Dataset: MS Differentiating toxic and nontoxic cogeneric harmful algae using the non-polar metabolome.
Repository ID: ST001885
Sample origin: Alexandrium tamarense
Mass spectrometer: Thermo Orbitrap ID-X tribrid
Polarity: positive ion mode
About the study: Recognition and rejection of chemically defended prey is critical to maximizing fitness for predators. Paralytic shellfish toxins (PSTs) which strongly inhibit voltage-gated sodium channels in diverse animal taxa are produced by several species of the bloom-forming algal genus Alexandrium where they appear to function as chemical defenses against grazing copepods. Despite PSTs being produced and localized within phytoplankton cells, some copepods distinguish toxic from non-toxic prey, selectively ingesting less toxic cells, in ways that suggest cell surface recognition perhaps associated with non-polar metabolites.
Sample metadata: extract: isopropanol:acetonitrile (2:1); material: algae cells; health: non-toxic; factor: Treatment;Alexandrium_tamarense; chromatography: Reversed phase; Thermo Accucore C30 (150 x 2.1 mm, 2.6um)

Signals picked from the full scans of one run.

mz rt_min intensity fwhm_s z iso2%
1713.397 7.42 3.5e6 3 1 86
946.786 7.42 2.9e6 4 1 -
1768.368 7.42 1.6e6 4 1 98
896.770 7.42 1.5e6 5 1 -
932.771 7.42 1.2e6 4 - -
866.781 7.42 3.9e5 7 - -
1787.413 7.43 1.9e6 3 1 -
1216.387 7.43 1.0e6 4 1 66
545.457 7.43 9.9e5 4 - -
776.677 7.43 8.6e5 4 1 -
987.819 7.43 7.7e5 2 - -
927.811 7.43 6.6e5 4 - -
1850.864 7.43 4.0e5 6 - -
1813.428 7.44 3.4e6 4 1 96
1737.397 7.44 1.7e6 4 1 -
173.448 7.44 1.4e6 4 - -
1818.383 7.44 8.6e5 4 1 96
1740.409 7.44 7.6e5 6 - -
1792.369 7.44 6.7e5 3 1 -
1743.356 7.44 5.9e5 4 - -
1761.398 7.44 5.4e5 3 1 -
852.708 7.45 2.6e6 4 1 25
919.679 7.45 1.9e6 4 1 -
1864.447 7.45 1.1e6 4 1 60
997.805 7.45 8.3e5 5 - -
1837.429 7.45 8.2e5 3 1 -
996.801 7.45 7.5e5 4 - -
958.786 7.46 2.6e6 4 - -
1570.048 7.46 2.1e6 6 1 -
1571.994 7.46 7.9e5 5 1 -
595.472 7.46 6.3e5 4 - -
712.645 7.46 3.9e5 6 - -
826.692 7.47 2.2e6 3 1 -
972.801 7.47 1.6e6 4 1 -
1036.833 7.47 1.2e6 4 1 46
1050.849 7.47 9.7e5 6 1 -
1377.383 7.47 8.5e5 4 1 -
1106.838 7.47 7.5e5 5 1 -
961.669 7.47 5.7e5 4 1 -
885.774 7.48 1.2e6 4 - -
969.764 7.48 1.1e6 4 - -
810.697 7.48 7.1e5 3 1 -
899.790 7.48 6.7e5 10 - -
894.667 7.48 6.1e5 4 - -
1068.802 7.49 3.4e6 4 1 26
1026.849 7.49 2.7e6 6 1 -
815.547 7.49 2.3e6 4 1 21
884.771 7.49 1.3e6 6 - -
1544.093 7.49 1.2e6 4 1 78
902.652 7.49 7.1e5 3 - -
1138.880 7.49 4.8e5 2 - -
1430.999 7.49 4.6e5 3 1 64
1062.849 7.50 3.0e6 3 1 32
947.710 7.50 2.7e6 4 1 22
1076.864 7.50 2.2e6 4 1 33
816.699 7.50 1.6e6 5 - -
970.783 7.50 1.6e6 7 1 -
1449.173 7.50 8.8e5 4 1 64
738.661 7.50 8.3e5 3 - -
1570.109 7.50 6.6e5 4 1 51
1409.939 7.50 5.3e5 3 1 -
834.752 7.50 4.5e5 6 - -
997.726 7.51 2.5e6 3 1 27
734.587 7.51 1.6e6 3 1 17
1020.802 7.51 1.5e6 3 1 20
1591.174 7.51 8.8e5 4 1 85
764.677 7.52 1.4e6 4 1 18
717.561 7.52 7.4e5 3 1 -
897.695 7.53 2.0e6 3 - -
922.786 7.53 1.2e6 3 - -
836.750 7.53 9.7e5 4 1 -
923.854 7.53 7.4e5 3 1 -
887.653 7.53 6.2e5 5 1 -
937.870 7.53 5.5e5 3 1 -
436.342 7.53 4.8e5 14 - -
963.821 7.53 2.0e6 4 - -
976.833 7.53 1.9e6 4 1 -
945.774 7.53 1.7e6 6 - -
1715.412 7.53 1.6e6 4 1 -
908.771 7.53 6.3e5 4 - -
1720.368 7.53 5.8e5 3 1 -
1797.402 7.53 4.6e5 3 - -
910.750 7.53 3.9e5 4 - -
1765.429 7.54 1.7e6 4 1 103
1444.062 7.54 9.4e5 4 1 45
1770.384 7.54 9.0e5 2 1 -
864.766 7.54 9.0e5 5 1 -
1792.447 7.54 8.4e5 3 - -
937.669 7.54 7.6e5 4 - -
1773.394 7.54 4.7e5 3 - -
899.702 7.54 3.9e5 2 - -
1815.445 7.55 8.5e5 3 1 -
972.801 7.55 7.4e5 6 - -
1644.337 7.55 6.3e5 5 - -
1841.455 7.55 4.8e5 10 1 -
1569.993 7.55 4.6e5 3 - -
1820.400 7.55 4.5e5 2 1 -
173.449 7.55 4.3e5 6 - -
819.726 7.56 2.0e6 3 - -
980.770 7.56 1.0e6 6 - -
